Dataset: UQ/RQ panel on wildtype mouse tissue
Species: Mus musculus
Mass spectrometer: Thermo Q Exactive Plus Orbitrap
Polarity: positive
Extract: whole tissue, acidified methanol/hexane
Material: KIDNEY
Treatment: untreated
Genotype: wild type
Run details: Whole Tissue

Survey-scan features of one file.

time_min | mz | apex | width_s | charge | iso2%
4.00 | 601.515 | 2.3e4 | 5 | - | -
4.01 | 848.611 | 2.6e4 | 10 | 1 | -
4.02 | 742.553 | 5.8e4 | 30 | 1 | -
4.02 | 900.747 | 5.2e4 | 9 | 1 | -
4.02 | 725.531 | 4.3e4 | 18 | - | -
4.02 | 968.701 | 3.6e4 | 6 | 1 | -
4.02 | 844.515 | 3.2e4 | 5 | - | -
4.02 | 862.640 | 2.8e4 | 17 | - | -
4.02 | 671.499 | 2.4e4 | 4 | - | -
4.02 | 758.220 | 2.1e4 | 18 | - | -
4.02 | 656.524 | 2.0e4 | 4 | - | -
4.02 | 604.388 | 1.8e4 | 4 | - | -
4.03 | 737.594 | 3.6e4 | 6 | - | -
4.03 | 884.536 | 2.5e4 | 18 | - | -
4.04 | 733.562 | 3.8e4 | 23 | - | -
4.04 | 726.543 | 3.3e4 | 14 | - | -
4.04 | 801.679 | 2.8e4 | 4 | - | -
4.04 | 743.567 | 2.5e4 | 10 | - | -
4.04 | 799.532 | 2.4e4 | 10 | - | -
4.04 | 712.497 | 1.8e4 | 4 | - | -
4.05 | 938.455 | 2.6e4 | 9 | 1 | -
4.05 | 887.759 | 2.3e4 | 11 | - | -
4.06 | 854.581 | 2.7e4 | 7 | 1 | -
4.06 | 675.504 | 2.0e4 | 7 | - | -
4.06 | 852.423 | 1.8e4 | 5 | - | -
4.07 | 601.457 | 2.9e4 | 9 | - | -
4.08 | 665.461 | 6.0e4 | 15 | 1 | -
4.08 | 616.463 | 5.2e4 | 10 | - | -
4.08 | 670.511 | 3.2e4 | 4 | - | -
4.08 | 930.792 | 3.2e4 | 2 | - | -
4.08 | 692.527 | 2.8e4 | 14 | - | -
4.09 | 647.507 | 5.9e4 | 6 | - | -
4.09 | 820.504 | 4.7e4 | 4 | 1 | -
4.09 | 874.800 | 2.9e4 | 15 | - | -
4.09 | 636.464 | 2.7e4 | 7 | - | -
4.09 | 721.474 | 2.4e4 | 6 | - | -
4.10 | 658.510 | 6.9e4 | 28 | - | -
4.10 | 840.527 | 5.9e4 | 5 | 1 | -
4.10 | 649.504 | 3.6e4 | 4 | - | -
4.10 | 833.444 | 2.6e4 | 8 | - | -
4.11 | 660.490 | 4.1e4 | 15 | - | -
4.11 | 697.496 | 2.3e4 | 4 | - | -
4.11 | 818.471 | 1.9e4 | 10 | - | -
4.12 | 960.703 | 6.6e4 | 4 | 1 | -
4.12 | 643.524 | 3.5e4 | 6 | - | -
4.12 | 644.600 | 3.1e4 | 3 | - | -
4.12 | 605.403 | 2.5e4 | 7 | - | -
4.12 | 897.731 | 2.3e4 | 6 | - | -
4.12 | 710.490 | 2.3e4 | 6 | - | -
4.12 | 800.571 | 2.2e4 | 9 | - | -
4.12 | 869.705 | 2.0e4 | 4 | - | -
4.13 | 614.481 | 7.0e4 | 18 | - | -
4.13 | 791.648 | 5.5e4 | 2 | - | -
4.13 | 638.656 | 2.9e4 | 10 | 1 | -
4.13 | 908.541 | 2.5e4 | 9 | - | -
4.13 | 982.680 | 2.4e4 | 7 | - | -
4.14 | 878.504 | 5.5e4 | 10 | - | -
4.14 | 717.553 | 4.3e4 | 16 | - | -
4.14 | 621.446 | 4.3e4 | 4 | - | -
4.14 | 674.500 | 3.7e4 | 12 | - | -
4.14 | 876.669 | 2.7e4 | 10 | - | -
4.14 | 613.510 | 2.5e4 | 3 | - | -
4.14 | 630.462 | 2.5e4 | 10 | - | -
4.14 | 848.623 | 2.0e4 | 9 | - | -
4.14 | 805.601 | 1.9e4 | 4 | - | -
4.15 | 704.527 | 3.3e4 | 14 | - | -
4.16 | 606.470 | 6.7e4 | 7 | 1 | -
4.16 | 694.022 | 5.3e4 | 8 | - | -
4.16 | 659.510 | 3.9e4 | 10 | - | -
4.16 | 670.520 | 3.9e4 | 14 | - | -
4.16 | 795.443 | 3.3e4 | 6 | - | -
4.16 | 800.596 | 2.1e4 | 6 | - | -
4.16 | 653.535 | 2.0e4 | 6 | - | -
4.17 | 635.988 | 4.2e4 | 10 | - | -
4.17 | 689.523 | 4.1e4 | 13 | - | -
4.17 | 698.536 | 4.1e4 | 10 | - | -
4.17 | 608.482 | 3.0e4 | 4 | - | -
4.17 | 743.560 | 2.9e4 | 8 | - | -
4.17 | 802.595 | 2.9e4 | 9 | - | -
4.17 | 858.506 | 2.5e4 | 3 | - | -
4.17 | 671.489 | 2.5e4 | 9 | - | -
4.17 | 699.507 | 2.3e4 | 6 | - | -
4.18 | 751.563 | 7.0e4 | 13 | - | -
4.18 | 665.008 | 5.5e4 | 12 | - | -
4.18 | 952.720 | 5.5e4 | 6 | 1 | -
4.18 | 838.633 | 5.4e4 | 16 | 1 | -
4.18 | 966.690 | 5.4e4 | 4 | 1 | 70
4.18 | 723.045 | 4.8e4 | 12 | - | -
4.18 | 610.500 | 4.3e4 | 11 | - | -
4.18 | 701.401 | 4.2e4 | 6 | - | -
4.18 | 895.733 | 4.2e4 | 9 | - | -
4.18 | 628.597 | 3.4e4 | 6 | 1 | -
4.18 | 692.518 | 3.1e4 | 7 | - | -
4.18 | 741.553 | 2.9e4 | 5 | - | -
4.18 | 705.506 | 2.9e4 | 3 | - | -
4.18 | 803.598 | 2.6e4 | 14 | - | -
4.18 | 641.472 | 2.4e4 | 7 | - | -
4.18 | 841.639 | 2.3e4 | 2 | - | -
4.18 | 947.697 | 2.0e4 | 6 | - | -
4.18 | 708.029 | 2.0e4 | 12 | - | -
4.18 | 961.693 | 1.8e4 | 7 | - | -
4.19 | 810.106 | 4.0e4 | 10 | - | -
4.19 | 626.486 | 3.9e4 | 6 | - | -
4.19 | 679.470 | 3.8e4 | 6 | - | -
4.19 | 606.973 | 3.7e4 | 12 | - | -
4.19 | 926.683 | 3.5e4 | 9 | - | -
4.19 | 613.503 | 2.6e4 | 7 | - | -
4.19 | 885.672 | 1.9e4 | 6 | - | -
4.20 | 656.534 | 6.5e4 | 9 | - | -
4.20 | 731.547 | 3.5e4 | 4 | - | -
4.20 | 666.552 | 2.6e4 | 8 | 1 | -
4.20 | 872.616 | 2.0e4 | 12 | - | -
4.21 | 693.541 | 6.4e4 | 6 | - | -
4.21 | 752.068 | 5.0e4 | 12 | - | -
4.21 | 781.087 | 4.7e4 | 13 | - | -
4.21 | 701.530 | 4.1e4 | 3 | - | -
4.21 | 615.481 | 4.0e4 | 15 | - | -
4.21 | 820.629 | 3.8e4 | 2 | - | -
4.21 | 654.518 | 3.5e4 | 4 | - | -
4.21 | 854.592 | 2.8e4 | 12 | 1 | -
4.21 | 839.129 | 2.6e4 | 12 | - | -
4.21 | 801.591 | 2.5e4 | 6 | - | -
4.21 | 669.522 | 2.0e4 | 9 | - | -
4.21 | 795.085 | 1.9e4 | 10 | - | -
4.21 | 847.618 | 1.8e4 | 8 | - | -
4.21 | 649.987 | 1.8e4 | 4 | - | -
4.22 | 867.672 | 4.9e4 | 9 | - | -
4.22 | 864.658 | 3.0e4 | 8 | - | -
4.22 | 697.510 | 2.9e4 | 11 | - | -
4.22 | 876.658 | 2.2e4 | 9 | - | -
4.22 | 939.503 | 2.2e4 | 5 | - | -
4.22 | 721.490 | 2.1e4 | 3 | - | -
4.22 | 897.166 | 1.8e4 | 4 | - | -
4.23 | 694.032 | 4.5e4 | 4 | - | -
4.23 | 832.628 | 3.3e4 | 5 | - | -
4.23 | 928.639 | 2.8e4 | 6 | 1 | -
4.23 | 618.477 | 2.7e4 | 5 | - | -
4.23 | 696.609 | 2.6e4 | 6 | - | -
4.23 | 860.655 | 2.5e4 | 7 | - | -
4.23 | 819.595 | 2.5e4 | 2 | - | -
4.23 | 631.465 | 2.2e4 | 13 | - | -
4.23 | 763.507 | 2.0e4 | 5 | - | -
4.23 | 901.641 | 1.9e4 | 4 | - | -
4.24 | 607.394 | 5.5e4 | 2 | - | -
4.24 | 823.617 | 4.3e4 | 22 | - | -
4.24 | 881.295 | 3.7e4 | 7 | - | -
4.24 | 726.555 | 3.7e4 | 4 | - | -
4.24 | 629.503 | 3.5e4 | 2 | - | -
4.24 | 912.707 | 3.4e4 | 7 | - | -
4.24 | 756.572 | 3.4e4 | 5 | - | -
4.24 | 773.428 | 3.2e4 | 13 | - | -
4.24 | 615.589 | 3.1e4 | 16 | - | -
4.24 | 844.619 | 3.1e4 | 6 | - | -
4.24 | 699.531 | 3.1e4 | 3 | - | -
4.24 | 655.495 | 2.7e4 | 10 | - | -
4.24 | 891.698 | 2.5e4 | 6 | - | -
4.24 | 898.762 | 2.3e4 | 17 | - | -
4.24 | 608.386 | 2.1e4 | 4 | - | -
4.24 | 762.504 | 2.1e4 | 3 | - | -
4.24 | 605.524 | 2.0e4 | 4 | - | -
4.25 | 772.629 | 6.5e4 | 2 | - | -
4.25 | 794.086 | 6.4e4 | 11 | 1 | -
4.25 | 604.455 | 5.8e4 | 10 | - | -
4.25 | 880.638 | 5.0e4 | 8 | 1 | -
4.25 | 640.545 | 4.8e4 | 7 | 1 | -
4.25 | 652.559 | 4.3e4 | 4 | 1 | -
4.25 | 922.738 | 3.9e4 | 10 | - | -
4.25 | 630.498 | 3.0e4 | 10 | - | -
4.25 | 743.572 | 2.9e4 | 9 | - | -
4.25 | 669.514 | 2.1e4 | 5 | - | -
4.25 | 679.006 | 2.1e4 | 12 | - | -
4.25 | 821.616 | 2.1e4 | 7 | - | -
4.25 | 888.637 | 1.9e4 | 12 | - | -
4.25 | 693.015 | 1.9e4 | 12 | - | -
4.26 | 896.698 | 5.8e4 | 3 | - | -
4.26 | 692.034 | 5.2e4 | 10 | - | -
4.26 | 601.480 | 5.2e4 | 12 | - | -
4.26 | 796.637 | 5.1e4 | 7 | - | -
4.26 | 852.124 | 3.9e4 | 10 | 2 | -
4.26 | 879.285 | 3.8e4 | 10 | - | -
4.26 | 958.725 | 3.1e4 | 12 | - | -
4.26 | 795.609 | 3.1e4 | 6 | - | -
4.26 | 881.134 | 2.2e4 | 8 | 2 | -
4.26 | 798.647 | 2.1e4 | 4 | - | -
4.26 | 930.678 | 1.9e4 | 8 | - | -
4.27 | 663.013 | 4.5e4 | 13 | - | -
4.27 | 746.573 | 3.5e4 | 7 | - | -
4.27 | 956.729 | 3.2e4 | 21 | - | -
4.27 | 901.622 | 3.0e4 | 3 | - | -
4.27 | 714.552 | 3.0e4 | 6 | - | -
4.27 | 666.565 | 2.8e4 | 2 | - | -
4.27 | 831.624 | 2.6e4 | 8 | - | -
4.27 | 861.600 | 2.1e4 | 4 | - | -
4.28 | 800.600 | 2.8e4 | 4 | - | -
4.28 | 828.575 | 1.9e4 | 3 | - | -
4.29 | 866.669 | 6.0e4 | 7 | - | -
4.29 | 772.618 | 5.9e4 | 4 | - | -
4.29 | 684.551 | 5.6e4 | 13 | - | -
4.29 | 813.620 | 3.8e4 | 7 | - | -
4.29 | 900.624 | 2.0e4 | 2 | - | -
